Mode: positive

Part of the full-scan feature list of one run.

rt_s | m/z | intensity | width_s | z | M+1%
184 | 185.986 | 3.0e0 | 5 | - | -
185 | 114.970 | 1.1e1 | 5 | - | -
185 | 158.001 | 9.5e0 | 4 | - | -
185 | 149.966 | 5.1e0 | 5 | - | -
185 | 124.958 | 2.0e0 | 4 | - | -
185 | 231.174 | 3.4e1 | 4 | - | -
186 | 195.917 | 3.0e0 | 3 | - | -
186 | 389.210 | 5.1e0 | 3 | - | -
187 | 130.010 | 6.1e0 | 3 | - | -
188 | 149.033 | 3.0e0 | 3 | - | -
189 | 117.936 | 9.1e0 | 4 | - | -
189 | 111.976 | 7.1e0 | 5 | - | -
191 | 182.972 | 1.0e1 | 4 | - | -
192 | 130.065 | 1.5e1 | 4 | - | -
192 | 112.958 | 1.6e1 | 6 | - | -
192 | 321.165 | 9.1e0 | 3 | - | -
193 | 125.959 | 2.0e0 | 3 | - | -
193 | 207.073 | 1.7e1 | 3 | - | -
193 | 189.951 | 2.0e0 | 4 | - | -
194 | 208.953 | 6.1e0 | 4 | - | -
194 | 110.030 | 4.7e0 | 4 | - | -
194 | 100.008 | 2.0e0 | 5 | - | -
194 | 743.195 | 7.1e0 | 4 | - | -
195 | 102.017 | 9.6e0 | 9 | - | -
195 | 100.012 | 3.0e0 | 6 | - | -
195 | 171.149 | 4.1e0 | 5 | - | -
195 | 476.223 | 2.0e0 | 6 | - | -
195 | 163.935 | 2.0e0 | 3 | - | -
196 | 115.969 | 1.2e1 | 7 | - | -
197 | 156.970 | 1.0e1 | 4 | - | -
197 | 169.981 | 6.8e0 | 9 | - | -
197 | 186.957 | 2.7e1 | 5 | - | -
197 | 110.023 | 8.1e0 | 7 | - | -
197 | 131.977 | 5.1e0 | 2 | - | -
198 | 102.092 | 9.1e0 | 10 | - | -
198 | 359.232 | 3.3e1 | 4 | - | -
199 | 158.005 | 2.0e1 | 8 | - | -
199 | 171.065 | 9.1e0 | 4 | - | -
199 | 159.965 | 7.1e0 | 5 | - | -
199 | 131.968 | 4.1e0 | 4 | - | -
200 | 261.151 | 2.3e1 | 2 | - | -
200 | 137.958 | 3.0e0 | 2 | - | -
200 | 111.020 | 2.5e1 | 13 | - | -
201 | 102.013 | 6.1e0 | 3 | - | -
202 | 154.967 | 5.1e0 | 3 | - | -
203 | 100.508 | 1.1e1 | 6 | - | -
203 | 316.204 | 5.1e0 | 4 | - | -
204 | 158.003 | 1.4e1 | 3 | - | -
204 | 434.210 | 2.0e0 | 5 | - | -
204 | 125.961 | 2.0e0 | 6 | - | -
204 | 156.979 | 7.1e0 | 4 | - | -
204 | 169.986 | 6.8e0 | 4 | - | -
204 | 148.054 | 2.0e0 | 3 | - | -
205 | 114.969 | 8.3e0 | 7 | - | -
206 | 102.091 | 9.1e0 | 6 | - | -
207 | 116.069 | 3.0e0 | 6 | - | -
208 | 787.245 | 1.9e1 | 3 | - | -
209 | 169.974 | 6.8e0 | 3 | - | -
209 | 139.023 | 5.1e0 | 3 | - | -
210 | 236.941 | 7.1e0 | 6 | - | -
210 | 100.506 | 6.1e0 | 6 | - | -
211 | 185.990 | 3.0e0 | 4 | - | -
211 | 115.967 | 8.1e0 | 6 | - | -
211 | 275.896 | 6.9e0 | 4 | - | -
212 | 102.087 | 6.4e0 | 4 | - | -
212 | 112.958 | 8.1e0 | 11 | - | -
212 | 129.039 | 3.0e0 | 7 | - | -
213 | 158.007 | 1.5e1 | 5 | - | -
213 | 130.012 | 9.1e0 | 3 | - | -
213 | 185.990 | 3.0e0 | 4 | - | -
214 | 169.982 | 1.5e1 | 2 | - | -
214 | 139.046 | 5.1e0 | 2 | - | -
215 | 145.932 | 1.4e1 | 3 | - | -
215 | 143.961 | 7.2e0 | 6 | - | -
216 | 635.087 | 2.6e1 | 3 | - | -
217 | 481.106 | 7.5e0 | 4 | - | -
218 | 114.972 | 9.1e0 | 9 | - | -
219 | 178.056 | 6.4e0 | 4 | - | -
221 | 186.963 | 2.4e1 | 6 | - | -
221 | 158.006 | 1.6e1 | 5 | - | -
221 | 145.931 | 1.1e1 | 4 | - | -
221 | 155.004 | 8.1e0 | 4 | - | -
221 | 110.021 | 1.1e1 | 9 | - | -
221 | 100.509 | 9.8e0 | 5 | - | -
221 | 101.057 | 2.0e0 | 5 | - | -
222 | 112.022 | 9.1e0 | 5 | - | -
223 | 149.950 | 7.1e0 | 3 | - | -
223 | 437.206 | 2.1e1 | 3 | - | -
223 | 147.970 | 3.0e0 | 4 | - | -
224 | 236.942 | 7.1e0 | 4 | - | -
224 | 113.017 | 4.1e0 | 4 | - | -
224 | 115.971 | 1.0e1 | 12 | - | -
225 | 149.954 | 4.1e0 | 4 | - | -
225 | 241.884 | 3.0e0 | 4 | - | -
226 | 102.091 | 6.1e0 | 6 | - | -
226 | 116.977 | 3.0e0 | 4 | - | -
227 | 607.090 | 9.1e0 | 5 | - | -
227 | 265.164 | 2.5e1 | 4 | - | -
227 | 1797.396 | 1.4e1 | 3 | - | -
228 | 634.574 | 1.5e1 | 4 | - | -
228 | 677.091 | 5.1e0 | 4 | - | -
228 | 651.083 | 5.1e0 | 4 | - | -
228 | 433.139 | 3.9e0 | 5 | - | -
228 | 318.036 | 1.6e1 | 6 | - | -
229 | 154.996 | 1.2e1 | 4 | - | -
229 | 586.343 | 1.1e1 | 5 | - | -
230 | 565.147 | 1.0e1 | 3 | - | -
230 | 408.187 | 2.6e1 | 3 | - | -
230 | 102.089 | 6.8e0 | 5 | - | -
231 | 338.554 | 3.2e1 | 6 | - | -
231 | 620.123 | 7.1e0 | 6 | - | -
232 | 440.123 | 1.2e1 | 3 | - | -
232 | 1200.226 | 7.1e0 | 4 | - | -
232 | 588.156 | 1.0e1 | 3 | - | -
233 | 113.966 | 3.5e1 | 8 | - | -
233 | 592.599 | 5.1e0 | 4 | - | -
234 | 115.963 | 8.7e0 | 6 | - | -
234 | 102.016 | 8.1e0 | 5 | - | -
235 | 644.152 | 3.3e1 | 3 | - | -
235 | 1223.331 | 1.7e1 | 3 | - | -
235 | 668.114 | 1.5e1 | 2 | - | -
236 | 545.038 | 3.0e1 | 3 | - | -
236 | 649.112 | 2.3e1 | 3 | - | -
237 | 128.960 | 2.9e1 | 5 | - | -
237 | 100.510 | 8.1e0 | 10 | - | -
237 | 141.960 | 3.7e1 | 3 | - | -
237 | 179.081 | 4.2e0 | 4 | - | -
238 | 758.211 | 1.0e1 | 4 | - | -
239 | 575.196 | 3.4e0 | 4 | - | -
239 | 102.029 | 8.1e0 | 3 | - | -
239 | 156.966 | 6.1e0 | 7 | - | -
240 | 446.138 | 2.0e0 | 5 | - | -
240 | 355.071 | 1.1e1 | 4 | - | -
241 | 442.142 | 1.6e1 | 3 | - | -
241 | 339.092 | 1.3e1 | 3 | - | -
241 | 112.018 | 1.0e1 | 7 | - | -
242 | 128.955 | 3.8e1 | 45 | - | -
242 | 191.154 | 1.7e1 | 3 | - | -
243 | 1151.296 | 1.5e1 | 4 | - | -
244 | 708.077 | 1.6e1 | 3 | - | -
244 | 1167.267 | 1.3e1 | 2 | - | -
244 | 551.151 | 3.0e0 | 4 | - | -
245 | 727.213 | 3.8e1 | 2 | - | -
245 | 130.970 | 3.5e1 | 4 | - | -
246 | 612.179 | 3.1e1 | 3 | - | -
246 | 787.230 | 2.4e1 | 4 | - | -
246 | 340.544 | 7.1e0 | 4 | - | -
246 | 143.958 | 6.1e0 | 5 | - | -
247 | 158.008 | 2.1e1 | 8 | - | -
248 | 111.986 | 1.3e1 | 5 | - | -
248 | 117.934 | 5.1e0 | 6 | - | -
248 | 478.562 | 5.1e0 | 3 | - | -
249 | 587.144 | 3.8e1 | 3 | - | -
249 | 610.293 | 1.1e1 | 4 | - | -
250 | 1182.231 | 2.2e1 | 2 | - | -
250 | 1183.212 | 1.8e1 | 3 | - | -
250 | 956.144 | 1.5e1 | 3 | - | -
250 | 565.828 | 7.8e0 | 4 | - | -
250 | 330.561 | 2.1e1 | 3 | - | -
250 | 331.547 | 9.9e0 | 4 | - | -
250 | 112.962 | 9.1e0 | 5 | - | -
251 | 117.942 | 8.6e0 | 4 | - | -
251 | 568.457 | 5.1e0 | 4 | - | -
253 | 177.056 | 1.1e1 | 4 | - | -
254 | 459.294 | 5.5e0 | 4 | - | -
254 | 158.002 | 1.4e1 | 3 | - | -
254 | 112.016 | 1.3e1 | 14 | - | -
256 | 611.167 | 2.5e1 | 7 | - | -
256 | 236.634 | 9.1e0 | 4 | - | -
256 | 530.064 | 8.1e0 | 4 | - | -
257 | 650.100 | 3.3e1 | 3 | - | -
257 | 648.578 | 1.9e1 | 3 | - | -
257 | 102.090 | 1.0e1 | 5 | - | -
258 | 529.062 | 2.3e1 | 5 | - | -
258 | 151.048 | 6.1e0 | 6 | - | -
258 | 102.014 | 5.1e0 | 5 | - | -
258 | 577.161 | 1.3e1 | 4 | - | -
259 | 581.150 | 6.1e0 | 4 | - | -
259 | 111.021 | 3.1e1 | 15 | - | -
259 | 158.006 | 1.6e1 | 7 | - | -
259 | 111.986 | 1.3e1 | 6 | - | -
259 | 643.168 | 4.1e0 | 3 | - | -
260 | 169.979 | 1.0e1 | 6 | - | -
260 | 141.964 | 3.7e1 | 9 | - | -
260 | 115.969 | 1.5e1 | 11 | - | -
260 | 241.887 | 6.1e0 | 6 | - | -
261 | 128.957 | 3.5e1 | 9 | - | -
261 | 102.030 | 5.1e0 | 4 | - | -
262 | 408.021 | 1.1e1 | 3 | - | -
262 | 364.026 | 4.1e0 | 4 | - | -
263 | 197.083 | 2.2e1 | 5 | - | -
263 | 105.033 | 1.9e1 | 2 | - | -
263 | 159.969 | 1.3e1 | 7 | - | -
263 | 611.177 | 2.0e1 | 5 | - | -
264 | 755.166 | 1.3e1 | 3 | - | -
264 | 139.988 | 8.1e0 | 5 | - | -
264 | 628.753 | 2.2e1 | 3 | - | -
264 | 843.134 | 1.6e1 | 3 | - | -
264 | 1435.326 | 1.2e1 | 3 | - | -
265 | 1465.284 | 2.6e1 | 2 | - | -
265 | 785.211 | 2.5e1 | 3 | - | -
265 | 177.062 | 1.1e1 | 4 | - | -
265 | 559.050 | 2.0e1 | 3 | - | -
265 | 421.073 | 1.9e1 | 4 | - | -
267 | 235.183 | 1.5e1 | 2 | - | -
267 | 115.969 | 1.5e1 | 11 | - | -
267 | 102.093 | 7.1e0 | 8 | - | -
267 | 129.958 | 4.1e0 | 4 | - | -
267 | 156.968 | 1.0e1 | 6 | - | -
267 | 578.146 | 6.1e0 | 6 | - | -
269 | 581.177 | 1.6e1 | 4 | - | -
270 | 771.221 | 1.7e1 | 4 | - | -
270 | 737.419 | 8.1e0 | 5 | - | -
270 | 128.958 | 3.7e1 | 4 | - | -
270 | 374.233 | 1.2e1 | 4 | - | -
270 | 484.260 | 1.0e1 | 2 | - | -
272 | 565.159 | 2.4e1 | 4 | - | -
272 | 655.162 | 1.0e1 | 4 | - | -
272 | 593.163 | 2.0e1 | 10 | - | -
272 | 111.986 | 1.5e1 | 7 | - | -
272 | 624.154 | 3.7e0 | 5 | - | -
273 | 100.515 | 6.1e0 | 5 | - | -
274 | 577.164 | 1.6e1 | 6 | - | -
274 | 757.198 | 3.6e1 | 4 | - | -
274 | 185.992 | 5.1e0 | 4 | - | -
275 | 139.025 | 5.0e0 | 3 | - | -
275 | 111.522 | 4.1e0 | 4 | - | -
276 | 344.270 | 9.1e0 | 3 | - | -
276 | 111.990 | 1.3e1 | 4 | - | -
276 | 131.972 | 5.1e0 | 3 | - | -
277 | 130.007 | 1.0e1 | 10 | - | -
277 | 107.070 | 4.1e0 | 5 | - | -
277 | 347.176 | 3.1e1 | 3 | - | -
278 | 391.094 | 2.0e0 | 3 | - | -
279 | 100.510 | 1.2e1 | 7 | - | -
279 | 143.961 | 6.1e0 | 6 | - | -
279 | 369.120 | 1.3e1 | 3 | - | -
279 | 264.051 | 4.1e0 | 4 | - | -
280 | 594.162 | 2.2e1 | 5 | - | -
280 | 289.995 | 2.0e1 | 3 | - | -
280 | 789.229 | 1.8e1 | 5 | - | -
280 | 159.969 | 1.2e1 | 5 | - | -
281 | 115.964 | 1.4e1 | 8 | - | -
281 | 110.019 | 9.3e0 | 3 | - | -
282 | 625.181 | 1.5e1 | 6 | - | -
283 | 557.170 | 2.3e1 | 4 | - | -
283 | 158.010 | 1.3e1 | 8 | - | -
283 | 117.936 | 6.1e0 | 4 | - | -
283 | 689.212 | 4.1e0 | 3 | - | -
284 | 447.129 | 6.1e0 | 4 | - | -
284 | 433.011 | 7.0e0 | 4 | - | -
285 | 831.243 | 1.3e1 | 4 | - | -
285 | 171.998 | 1.1e1 | 5 | - | -
285 | 832.228 | 6.1e0 | 5 | - | -
287 | 156.967 | 8.1e0 | 7 | - | -
287 | 114.977 | 9.1e0 | 14 | - | -
287 | 130.009 | 8.1e0 | 8 | - | -
288 | 111.986 | 1.7e1 | 5 | - | -
288 | 110.020 | 1.2e1 | 7 | - | -
289 | 112.015 | 1.7e1 | 9 | - | -
289 | 652.410 | 1.3e1 | 4 | - | -
289 | 100.511 | 1.1e1 | 5 | - | -
289 | 258.893 | 5.1e0 | 3 | - | -
289 | 577.164 | 2.6e1 | 8 | - | -
289 | 758.362 | 1.5e1 | 3 | - | -
289 | 117.940 | 9.9e0 | 4 | - | -
289 | 176.972 | 5.1e0 | 3 | - | -
290 | 375.002 | 3.2e1 | 4 | - | -
290 | 758.680 | 1.2e1 | 4 | - | -
291 | 624.280 | 1.5e1 | 4 | - | -
291 | 444.106 | 5.1e0 | 5 | - | -
291 | 815.191 | 2.5e1 | 5 | - | -
291 | 813.171 | 2.0e1 | 4 | - | -
292 | 420.104 | 9.3e0 | 4 | - | -
292 | 1594.361 | 2.7e1 | 4 | - | -
292 | 415.069 | 7.1e0 | 4 | - | -
293 | 648.085 | 3.1e1 | 4 | - | -
293 | 793.199 | 3.1e1 | 4 | - | -
293 | 770.211 | 2.1e1 | 4 | - | -
293 | 798.650 | 1.4e1 | 3 | - | -
293 | 102.088 | 6.1e0 | 5 | - | -
293 | 413.077 | 2.8e1 | 5 | - | -
293 | 649.075 | 2.4e1 | 6 | - | -
293 | 810.191 | 7.1e0 | 4 | - | -
294 | 139.989 | 1.2e1 | 5 | - | -
294 | 115.964 | 8.6e0 | 5 | - | -
294 | 130.003 | 7.1e0 | 4 | - | -
295 | 577.156 | 3.5e1 | 3 | - | -
295 | 463.129 | 1.9e1 | 4 | - | -
295 | 626.328 | 4.1e0 | 5 | - | -
296 | 145.935 | 9.1e0 | 3 | - | -
296 | 677.202 | 2.6e1 | 3 | - | -
296 | 112.020 | 1.6e1 | 5 | - | -
296 | 115.967 | 1.4e1 | 5 | - | -
296 | 581.148 | 1.1e1 | 4 | - | -
297 | 567.170 | 2.3e1 | 3 | - | -
298 | 112.018 | 2.1e1 | 8 | - | -
300 | 169.981 | 1.3e1 | 2 | - | -
300 | 801.225 | 3.2e1 | 3 | - | -
302 | 110.021 | 1.5e1 | 6 | - | -
302 | 156.968 | 9.1e0 | 4 | - | -
302 | 655.190 | 3.3e1 | 6 | - | -
303 | 493.134 | 1.4e1 | 4 | - | -
304 | 155.001 | 1.1e1 | 4 | - | -
304 | 126.959 | 5.1e0 | 8 | - | -
304 | 100.509 | 1.1e1 | 7 | - | -
304 | 115.962 | 1.1e1 | 5 | - | -
304 | 611.207 | 8.1e0 | 6 | - | -
306 | 627.182 | 1.9e1 | 3 | - | -
306 | 130.003 | 5.1e0 | 5 | - | -
307 | 165.997 | 3.0e0 | 6 | - | -
307 | 149.945 | 3.7e0 | 3 | - | -
308 | 787.237 | 1.9e1 | 6 | - | -
308 | 479.125 | 7.1e0 | 3 | - | -
308 | 158.005 | 1.7e1 | 5 | - | -
309 | 114.970 | 1.1e1 | 6 | - | -
309 | 802.221 | 3.3e1 | 4 | - | -
310 | 159.966 | 1.1e1 | 6 | - | -
311 | 393.205 | 1.2e1 | 6 | - | -
311 | 187.957 | 5.1e0 | 5 | - | -
311 | 331.160 | 3.0e0 | 4 | - | -
311 | 100.511 | 7.2e0 | 3 | - | -
311 | 339.085 | 4.1e0 | 4 | - | -
312 | 186.959 | 3.1e1 | 21 | - | -
312 | 114.977 | 1.0e1 | 8 | - | -
312 | 143.961 | 7.1e0 | 5 | - | -
312 | 503.195 | 1.8e1 | 4 | - | -
313 | 141.964 | 3.8e1 | 3 | - | -
313 | 158.005 | 1.8e1 | 4 | - | -
314 | 112.521 | 3.0e0 | 6 | - | -
315 | 100.508 | 9.1e0 | 4 | - | -
315 | 149.028 | 7.8e0 | 6 | - | -
315 | 537.237 | 4.1e0 | 4 | - | -
316 | 891.188 | 3.2e1 | 5 | 1 | 66
316 | 787.212 | 4.9e0 | 4 | - | -
317 | 110.019 | 1.7e1 | 3 | - | -
317 | 112.962 | 1.3e1 | 7 | - | -
317 | 171.994 | 1.2e1 | 8 | - | -
317 | 605.092 | 8.1e0 | 5 | - | -
318 | 877.162 | 9.1e0 | 4 | - | -
318 | 758.219 | 9.1e0 | 6 | - | -
318 | 1023.211 | 6.1e0 | 4 | - | -
319 | 464.133 | 3.2e1 | 5 | - | -
319 | 507.111 | 2.2e1 | 4 | - | -
319 | 515.141 | 1.2e1 | 5 | - | -
320 | 102.016 | 1.5e1 | 3 | - | -
320 | 831.177 | 1.3e1 | 4 | - | -
320 | 351.079 | 1.5e1 | 3 | - | -
321 | 847.217 | 9.1e0 | 4 | - | -
321 | 416.273 | 8.3e0 | 3 | - | -
323 | 127.967 | 6.1e0 | 5 | - | -
324 | 151.039 | 4.1e0 | 3 | - | -
324 | 158.000 | 1.9e1 | 3 | - | -
324 | 111.518 | 5.1e0 | 4 | - | -
324 | 102.010 | 5.1e0 | 8 | - | -
325 | 112.963 | 1.9e1 | 4 | - | -
325 | 822.260 | 2.0e0 | 4 | - | -
325 | 111.986 | 1.8e1 | 11 | - | -
325 | 100.510 | 1.2e1 | 8 | - | -
325 | 117.936 | 8.1e0 | 3 | - | -
326 | 172.002 | 1.1e1 | 7 | - | -
327 | 659.209 | 2.7e1 | 3 | - | -
329 | 110.019 | 1.3e1 | 7 | - | -
329 | 143.956 | 9.1e0 | 5 | - | -
330 | 100.512 | 1.0e1 | 4 | - | -
330 | 154.994 | 2.0e1 | 5 | - | -
332 | 158.007 | 1.9e1 | 12 | - | -
332 | 491.126 | 1.6e1 | 5 | - | -
332 | 102.090 | 5.1e0 | 4 | - | -
333 | 447.258 | 3.0e0 | 4 | - | -
334 | 112.951 | 6.1e0 | 5 | - | -
335 | 111.522 | 4.1e0 | 3 | - | -
336 | 112.518 | 4.1e0 | 5 | - | -
336 | 112.963 | 1.3e1 | 6 | - | -
336 | 401.162 | 8.1e0 | 5 | - | -
337 | 114.970 | 1.3e1 | 7 | - | -
337 | 102.013 | 1.2e1 | 5 | - | -
337 | 100.014 | 4.1e0 | 6 | - | -
337 | 156.971 | 1.7e1 | 2 | - | -
338 | 110.019 | 1.8e1 | 21 | - | -
338 | 209.092 | 3.0e0 | 5 | - | -
339 | 111.985 | 2.2e1 | 7 | - | -
339 | 100.506 | 1.0e1 | 5 | - | -
339 | 171.993 | 1.4e1 | 9 | - | -
339 | 143.962 | 9.1e0 | 6 | - | -
339 | 102.095 | 7.1e0 | 6 | - | -
340 | 130.013 | 1.0e1 | 4 | - | -
340 | 187.972 | 6.1e0 | 3 | - | -
340 | 741.217 | 6.0e0 | 6 | - | -
340 | 145.933 | 9.1e0 | 5 | - | -
341 | 117.938 | 7.1e0 | 4 | - | -
342 | 184.982 | 1.0e1 | 5 | - | -
342 | 209.092 | 3.0e0 | 5 | - | -
342 | 186.961 | 3.3e1 | 6 | - | -
343 | 493.137 | 1.7e1 | 5 | - | -
344 | 102.015 | 9.4e0 | 4 | - | -
344 | 100.013 | 5.1e0 | 7 | - | -
345 | 111.521 | 1.0e1 | 3 | - | -
345 | 131.969 | 5.1e0 | 6 | - | -
345 | 142.963 | 7.1e0 | 8 | - | -
